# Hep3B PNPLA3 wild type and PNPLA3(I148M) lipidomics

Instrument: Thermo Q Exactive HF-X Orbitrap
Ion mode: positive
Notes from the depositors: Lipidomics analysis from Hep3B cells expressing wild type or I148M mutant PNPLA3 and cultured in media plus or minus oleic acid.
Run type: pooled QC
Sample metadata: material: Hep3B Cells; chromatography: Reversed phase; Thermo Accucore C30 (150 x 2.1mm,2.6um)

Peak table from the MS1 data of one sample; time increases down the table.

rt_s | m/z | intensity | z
929 | 1265.8460 | 1.4e6 | 1
930 | 642.5794 | 6.3e6 | 1
930 | 620.5977 | 5.7e6 | 1
930 | 602.5870 | 5.6e6 | 1
930 | 664.6357 | 1.7e6 | -
930 | 867.6668 | 9.6e5 | 1
930 | 1325.8671 | 6.7e5 | 1
930 | 658.5541 | 6.0e5 | 1
931 | 634.6133 | 1.1e6 | 1
931 | 656.5947 | 6.3e5 | -
932 | 806.6062 | 1.0e6 | 1
932 | 730.6603 | 9.4e5 | 1
932 | 892.6547 | 6.6e5 | 1
933 | 578.5872 | 5.0e6 | 1
933 | 600.5698 | 1.2e6 | 1
933 | 622.6268 | 7.1e5 | 1
933 | 1368.3833 | 7.0e5 | 1
935 | 576.5714 | 5.0e6 | 1
935 | 594.5819 | 4.6e6 | 1
935 | 616.5639 | 4.2e6 | 1
935 | 643.5272 | 3.8e6 | 1
935 | 638.5720 | 2.7e6 | -
935 | 659.5013 | 1.3e6 | 1
935 | 638.6190 | 8.9e5 | 1
935 | 632.5344 | 6.9e5 | 1
936 | 933.2701 | 4.7e6 | 1
936 | 647.4585 | 1.3e6 | -
936 | 271.1515 | 1.1e6 | -
936 | 1005.8565 | 1.1e6 | -
936 | 631.5271 | 8.7e5 | -
936 | 707.4911 | 7.4e5 | -
939 | 648.4616 | 7.2e5 | -
940 | 874.6307 | 2.6e6 | 1
940 | 713.6648 | 1.6e6 | 1
940 | 669.6288 | 5.3e6 | 1
940 | 686.6559 | 4.7e6 | 1
940 | 1314.2011 | 3.6e6 | 1
940 | 684.5688 | 3.6e6 | 1
940 | 822.6361 | 2.4e6 | 1
940 | 664.5873 | 2.1e6 | -
940 | 526.4312 | 1.9e6 | -
940 | 649.6604 | 1.9e6 | 1
940 | 610.5911 | 1.6e6 | 1
940 | 972.7341 | 1.6e6 | 1
940 | 771.6384 | 1.2e6 | -
940 | 652.6226 | 9.5e5 | 1
940 | 729.6893 | 8.8e5 | -
941 | 608.5980 | 6.1e5 | -
942 | 832.6617 | 6.5e6 | 1
942 | 848.6525 | 5.7e6 | 1
942 | 792.6706 | 5.2e6 | 1
942 | 628.4992 | 1.1e6 | -
942 | 821.6498 | 1.1e6 | -
942 | 798.6369 | 6.1e5 | -
943 | 576.5708 | 4.2e6 | 1
943 | 594.5815 | 3.9e6 | -
943 | 1481.2733 | 1.1e6 | 1
943 | 671.6359 | 8.0e5 | -
943 | 730.6883 | 5.9e5 | -
944 | 748.6209 | 4.7e6 | 1
944 | 616.5633 | 2.5e6 | -
944 | 214.4415 | 7.7e5 | -
944 | 798.5980 | 6.1e5 | -
944 | 1645.3386 | 5.8e5 | 1
945 | 916.6770 | 1.3e6 | 1
945 | 1242.0053 | 6.6e5 | 2
945 | 203.4231 | 5.5e5 | -
946 | 903.6528 | 1.6e6 | 1
946 | 1626.3603 | 1.3e6 | 1
946 | 814.6193 | 1.1e6 | 1
946 | 1231.5142 | 6.1e5 | -
946 | 770.6029 | 5.7e5 | -
947 | 852.6402 | 2.0e6 | 1
947 | 775.6410 | 1.3e6 | 1
947 | 836.1686 | 1.2e6 | -
947 | 819.6933 | 1.2e6 | 1
947 | 203.4172 | 1.0e6 | -
947 | 426.3188 | 9.5e5 | 2
947 | 857.7203 | 8.1e5 | 1
947 | 814.1081 | 6.4e5 | -
948 | 897.6348 | 9.4e5 | 1
948 | 971.6402 | 9.4e5 | 1
948 | 214.4448 | 8.7e5 | -
948 | 1648.3431 | 7.6e5 | 1
948 | 688.5858 | 7.5e5 | -
948 | 446.8326 | 6.6e5 | -
948 | 814.5699 | 5.5e5 | -
949 | 820.5077 | 1.7e6 | -
949 | 796.5836 | 1.6e6 | 1
949 | 833.1591 | 1.0e6 | -
949 | 633.5800 | 1.3e6 | 1
949 | 822.5970 | 1.1e6 | 1
949 | 795.6734 | 9.2e5 | 1
949 | 1613.2918 | 7.7e5 | 1
949 | 826.6726 | 6.7e5 | 1
950 | 939.8463 | 1.5e6 | 1
950 | 821.5279 | 8.6e5 | -
950 | 1444.2048 | 7.3e5 | 1
951 | 806.9395 | 1.5e6 | 1
951 | 659.5967 | 1.4e6 | 1
952 | 1122.7869 | 4.1e6 | 1
952 | 668.5921 | 2.3e6 | -
952 | 1139.8124 | 8.4e5 | 1
952 | 1355.8776 | 7.6e5 | 1
953 | 664.5874 | 4.1e6 | -
953 | 848.6152 | 3.5e6 | 1
953 | 664.6350 | 3.1e6 | -
953 | 657.5428 | 1.8e6 | -
953 | 658.5517 | 1.7e6 | 1
953 | 652.5874 | 1.7e6 | 1
953 | 748.5839 | 1.3e6 | 1
953 | 1262.1694 | 8.0e5 | 1
953 | 1365.8983 | 6.5e5 | 1
953 | 673.5194 | 6.3e5 | -
953 | 1277.1349 | 6.2e5 | 1
953 | 1144.7697 | 5.9e5 | 1
954 | 806.6480 | 5.0e6 | 1
954 | 766.6552 | 4.6e6 | 1
954 | 669.5429 | 3.0e6 | 1
954 | 690.6031 | 2.4e6 | 1
954 | 695.5587 | 1.6e6 | 1
954 | 685.5164 | 8.3e5 | 1
954 | 339.2893 | 7.9e5 | -
954 | 647.5608 | 7.1e5 | 1
954 | 584.5760 | 6.5e5 | 1
954 | 600.5559 | 6.4e5 | -
954 | 673.5777 | 6.2e5 | 1
954 | 711.5327 | 5.9e5 | 1
954 | 1251.1179 | 5.7e5 | 1
955 | 631.5268 | 1.7e6 | -
955 | 872.6423 | 1.3e6 | 1
955 | 626.5717 | 1.0e6 | 1
955 | 1178.8136 | 7.2e5 | 1
955 | 605.5115 | 5.6e5 | 1
956 | 647.5010 | 5.5e5 | -
958 | 824.6521 | 4.8e6 | 1
958 | 716.6183 | 4.3e6 | 1
958 | 721.5737 | 2.5e6 | 1
958 | 838.6295 | 2.3e6 | 1
958 | 737.5472 | 1.0e6 | 1
959 | 844.6693 | 3.1e6 | -
959 | 787.7369 | 6.4e5 | -
960 | 839.7000 | 4.2e6 | 1
960 | 864.6456 | 1.8e6 | 1
960 | 571.4609 | 6.7e5 | -
961 | 877.6437 | 7.2e5 | 1
961 | 781.2472 | 6.4e5 | -
961 | 794.1690 | 5.9e5 | -
962 | 876.6461 | 7.9e5 | -
962 | 845.6718 | 7.0e5 | -
963 | 846.2930 | 5.5e5 | 1
964 | 666.6366 | 5.6e5 | 1
966 | 644.4942 | 1.1e6 | 1
967 | 850.6687 | 3.1e6 | 1
967 | 812.6146 | 1.0e6 | -
967 | 593.5977 | 5.5e6 | 1
967 | 892.6787 | 3.2e6 | 1
967 | 1361.8640 | 1.8e6 | 1
967 | 615.5798 | 1.2e6 | -
967 | 847.6291 | 1.1e6 | -
967 | 1006.8598 | 8.2e5 | -
968 | 616.6031 | 7.5e6 | 1
968 | 1339.8826 | 4.9e6 | 1
968 | 1356.9086 | 2.6e6 | 1
968 | 678.6504 | 2.5e6 | 1
968 | 672.5684 | 1.1e6 | 1
968 | 1442.4011 | 6.7e5 | 1
969 | 960.7344 | 6.2e5 | 1
969 | 794.6050 | 6.0e5 | -
971 | 1152.7982 | 3.6e6 | 1
971 | 810.6837 | 3.4e6 | 1
971 | 832.6634 | 2.3e6 | 1
972 | 598.5920 | 7.1e5 | 1
972 | 716.6205 | 6.6e5 | -
972 | 630.6177 | 6.4e5 | 1
973 | 1162.8184 | 1.9e6 | 1
973 | 690.6032 | 1.2e6 | 1
973 | 695.5582 | 1.2e6 | 1
973 | 869.6819 | 9.3e5 | 1
974 | 743.6385 | 6.5e5 | 1
974 | 742.6344 | 8.6e5 | -
975 | 669.5428 | 1.4e6 | 1
976 | 664.5878 | 8.8e5 | -
979 | 792.6716 | 3.5e6 | 1
979 | 797.6260 | 2.3e6 | 1
979 | 766.6555 | 2.0e6 | 1
979 | 819.6870 | 9.9e5 | 1
979 | 707.4910 | 7.6e5 | -
979 | 813.6115 | 7.3e5 | 1
979 | 747.6639 | 6.8e5 | -
979 | 493.3885 | 6.6e5 | 1
979 | 824.6974 | 5.7e5 | 1
980 | 630.5794 | 2.4e6 | 1
980 | 608.5975 | 2.1e6 | 1
980 | 590.5869 | 2.0e6 | 1
980 | 771.6105 | 1.7e6 | 1
980 | 660.6291 | 8.3e5 | -
980 | 682.6111 | 7.5e5 | -
980 | 740.6389 | 6.1e5 | 1
980 | 867.6664 | 5.6e5 | -
981 | 1007.2886 | 3.2e6 | 1
981 | 868.6782 | 1.7e6 | -
981 | 837.6776 | 1.6e6 | 1
981 | 813.5964 | 7.2e5 | 1
981 | 857.6837 | 6.2e5 | 1
981 | 642.6193 | 6.1e5 | 1
982 | 800.6155 | 1.5e6 | 1
982 | 508.5451 | 7.7e5 | 1
983 | 990.7444 | 9.3e5 | 1
983 | 572.5767 | 6.6e5 | -
984 | 721.5766 | 6.8e5 | 1
985 | 939.8484 | 3.8e6 | 1
985 | 866.6631 | 1.0e6 | -
985 | 716.6193 | 8.8e5 | -
985 | 956.8754 | 8.1e5 | 1
986 | 846.6233 | 1.9e6 | -
986 | 852.6427 | 9.9e5 | 1
986 | 663.5196 | 6.7e5 | -
986 | 868.7235 | 6.5e5 | 1
987 | 313.2735 | 4.6e6 | 1
987 | 842.7117 | 8.1e5 | -
987 | 919.8801 | 6.9e5 | 1
987 | 1310.0861 | 6.8e5 | 1
987 | 1177.8310 | 5.9e5 | 1
988 | 1153.8294 | 6.5e6 | 1
988 | 1294.1118 | 6.1e6 | 1
988 | 1158.7847 | 3.1e6 | 1
988 | 832.6216 | 2.0e6 | 1
988 | 632.6334 | 1.7e6 | 1
988 | 1118.7923 | 1.7e6 | 1
988 | 1289.1577 | 1.3e6 | 1
988 | 815.6370 | 1.0e6 | -
989 | 1320.1271 | 6.8e6 | 1
989 | 1315.1726 | 2.1e6 | 1
989 | 649.5768 | 1.9e6 | 1
989 | 693.6136 | 1.1e6 | 1
989 | 1336.1024 | 6.5e5 | 1
989 | 986.8852 | 6.5e5 | -
990 | 790.6865 | 2.9e6 | 1
990 | 630.6181 | 1.8e6 | 1
990 | 862.6302 | 5.8e5 | 1
991 | 1268.0961 | 4.9e6 | 1
991 | 648.6283 | 2.5e6 | 1
991 | 841.7144 | 7.4e5 | -
991 | 670.6087 | 6.4e5 | -
992 | 616.6025 | 6.8e6 | 1
992 | 798.6815 | 6.4e6 | 1
992 | 579.5343 | 4.4e6 | 1
992 | 1216.0649 | 3.3e6 | 1
992 | 780.6708 | 1.8e6 | 1
992 | 820.6615 | 1.2e6 | 1
992 | 1263.1410 | 1.1e6 | 1
992 | 678.6506 | 7.1e5 | -
993 | 605.5500 | 5.8e6 | 1
993 | 1242.0805 | 5.3e6 | 1
993 | 656.5952 | 2.7e6 | -
993 | 635.5009 | 2.7e6 | 1
993 | 830.7079 | 1.6e6 | 1
993 | 1237.1242 | 1.0e6 | 1
993 | 1211.1100 | 7.9e5 | -
993 | 965.8634 | 7.5e5 | 1
993 | 854.7073 | 6.7e5 | -
994 | 661.5166 | 4.8e6 | 1
994 | 352.2456 | 8.8e5 | -
995 | 732.5903 | 6.8e5 | 1
997 | 826.6311 | 1.2e6 | 1
998 | 758.6060 | 1.7e6 | 1
998 | 697.5744 | 8.3e5 | 1
999 | 692.6183 | 1.2e6 | -
999 | 602.5847 | 7.3e5 | -
1000 | 580.6027 | 2.8e6 | 1
1001 | 850.6301 | 9.4e5 | 1
1002 | 612.6078 | 3.6e6 | 1
1002 | 684.6117 | 1.5e6 | -
1002 | 684.6504 | 7.8e5 | -
1002 | 706.6814 | 7.3e5 | -
1002 | 856.6780 | 7.0e5 | 1
1003 | 1318.2329 | 7.2e6 | 1
1003 | 686.5849 | 4.5e6 | 1
1003 | 974.7502 | 3.1e6 | 1
1003 | 1296.2510 | 2.8e6 | 1
1003 | 676.6714 | 1.9e6 | 1
1003 | 654.6130 | 1.7e6 | 1
1003 | 264.2685 | 1.6e6 | -
1003 | 1302.2445 | 9.8e5 | 1
1003 | 649.6561 | 9.1e5 | -
1003 | 826.6680 | 6.2e5 | -
1003 | 777.7805 | 6.0e5 | 1
1003 | 654.6388 | 5.8e5 | 1
1003 | 707.7038 | 5.6e5 | -
1005 | 808.6213 | 2.7e6 | 1
1005 | 989.8617 | 2.0e6 | 1
1005 | 838.6307 | 1.7e6 | 1
1005 | 1026.9454 | 5.8e5 | -
1006 | 947.9112 | 3.7e6 | 1
1006 | 1011.9172 | 2.6e6 | 1
1006 | 823.6664 | 1.7e6 | -
1006 | 810.6823 | 8.1e5 | -
1006 | 986.9140 | 5.6e5 | -
1009 | 824.6696 | 9.0e5 | -
1009 | 760.6208 | 5.9e5 | 1
1010 | 730.6596 | 1.1e6 | -
1010 | 860.6939 | 7.2e5 | 1
1011 | 838.7123 | 2.2e6 | 1
1011 | 650.6566 | 1.7e6 | 1
1012 | 628.5996 | 2.8e6 | 1
1012 | 724.6048 | 2.4e6 | -
1013 | 666.6522 | 4.3e6 | 1
1013 | 660.5690 | 1.6e6 | 1
1013 | 1266.2020 | 1.0e6 | 1
1013 | 586.5919 | 8.3e5 | 1
1013 | 634.6128 | 6.1e5 | 1
1014 | 674.6450 | 1.2e6 | 1
1014 | 760.6923 | 7.4e5 | -
1014 | 714.6884 | 6.6e5 | 1
1014 | 696.6258 | 9.9e5 | 1
1014 | 656.6339 | 9.8e5 | 1
1014 | 697.6612 | 6.7e5 | 1
1014 | 671.5590 | 5.9e5 | 1
1016 | 1102.8046 | 8.3e5 | 1
1017 | 1082.3086 | 3.1e6 | 1
1017 | 1081.3078 | 2.7e6 | -
1017 | 707.4908 | 7.1e5 | 1
1019 | 636.6289 | 1.2e6 | -
1019 | 800.6510 | 8.4e5 | -
1019 | 850.6288 | 7.9e5 | 1
1020 | 662.6440 | 6.7e5 | -
1023 | 876.6476 | 3.8e6 | 1
1023 | 708.6092 | 1.0e6 | 1
1023 | 751.5634 | 6.0e5 | 1
1023 | 773.6211 | 5.8e5 | -
1023 | 1591.4398 | 5.7e5 | 1
1024 | 794.6869 | 7.5e6 | 1
1024 | 834.6792 | 7.4e6 | 1
1024 | 703.6544 | 5.5e5 | -
1025 | 863.6991 | 6.0e5 | -
1027 | 692.6664 | 7.5e6 | 1
1027 | 686.5852 | 2.4e6 | 1
1027 | 1318.2329 | 2.3e6 | 1
1027 | 612.6079 | 1.5e6 | 1
1027 | 654.6381 | 1.1e6 | 1
1027 | 262.2529 | 6.6e5 | -
1028 | 802.6320 | 7.6e6 | 1
1028 | 876.6857 | 1.2e6 | 1
1028 | 383.3306 | 8.3e5 | -
1029 | 824.6142 | 6.4e5 | 1
1033 | 745.6564 | 6.1e6 | 1
1033 | 723.6016 | 4.5e6 | -
1033 | 1028.7888 | 5.6e5 | 1
1034 | 729.6602 | 2.7e6 | -
1034 | 662.6444 | 2.3e6 | 1
1034 | 684.6255 | 2.0e6 | -
1034 | 644.6341 | 1.9e6 | 1
1034 | 707.6057 | 1.8e6 | -
1034 | 727.5636 | 1.4e6 | 1
1034 | 624.6286 | 1.1e6 | 1
1034 | 700.6064 | 9.2e5 | -
1034 | 706.6815 | 6.1e5 | 1
1035 | 845.6821 | 3.5e6 | -
1035 | 872.7015 | 1.4e6 | -
1035 | 777.6562 | 1.1e6 | 1
1038 | 844.6789 | 6.8e6 | -
1038 | 776.6527 | 2.3e6 | -
1038 | 650.6424 | 9.0e5 | 1
1038 | 892.6762 | 6.4e5 | 1
1038 | 820.7046 | 5.7e5 | -
1038 | 918.6921 | 5.5e5 | 1
1039 | 846.6761 | 2.3e6 | 1
1039 | 802.6719 | 1.7e6 | 1
1039 | 878.6592 | 1.5e6 | 1
1039 | 822.5518 | 7.3e5 | -
1039 | 808.9327 | 6.8e5 | -
1039 | 821.7083 | 5.7e5 | 1
1039 | 896.7076 | 5.6e5 | -
1039 | 698.6086 | 8.8e5 | -
1039 | 797.6901 | 6.1e5 | 1
1040 | 1011.9170 | 5.0e6 | 1
1040 | 984.9045 | 4.5e6 | 1
1040 | 989.8613 | 3.7e6 | 1
1040 | 1026.9470 | 9.5e5 | -
1040 | 815.7714 | 9.5e5 | -
1040 | 874.6561 | 8.8e5 | 1
1040 | 905.6704 | 6.6e5 | 1
1040 | 1025.9330 | 6.0e5 | -
1041 | 947.9111 | 5.4e6 | 1
1041 | 815.7895 | 1.1e6 | 1
1041 | 921.7140 | 5.5e5 | -
1042 | 701.5488 | 8.6e5 | -
1043 | 1164.8340 | 2.0e6 | 1
1043 | 369.3514 | 1.7e6 | 1
1043 | 703.5674 | 9.6e5 | 1
1043 | 696.5929 | 6.9e5 | 1
1043 | 668.6549 | 6.4e5 | 1
1044 | 620.6332 | 3.5e6 | 1
1044 | 852.6843 | 3.3e6 | 1
1044 | 725.6095 | 7.6e5 | -
1044 | 642.6150 | 6.8e5 | 1
1045 | 680.6666 | 2.7e6 | -
1045 | 699.6036 | 1.8e6 | -
1045 | 818.6623 | 1.1e6 | -
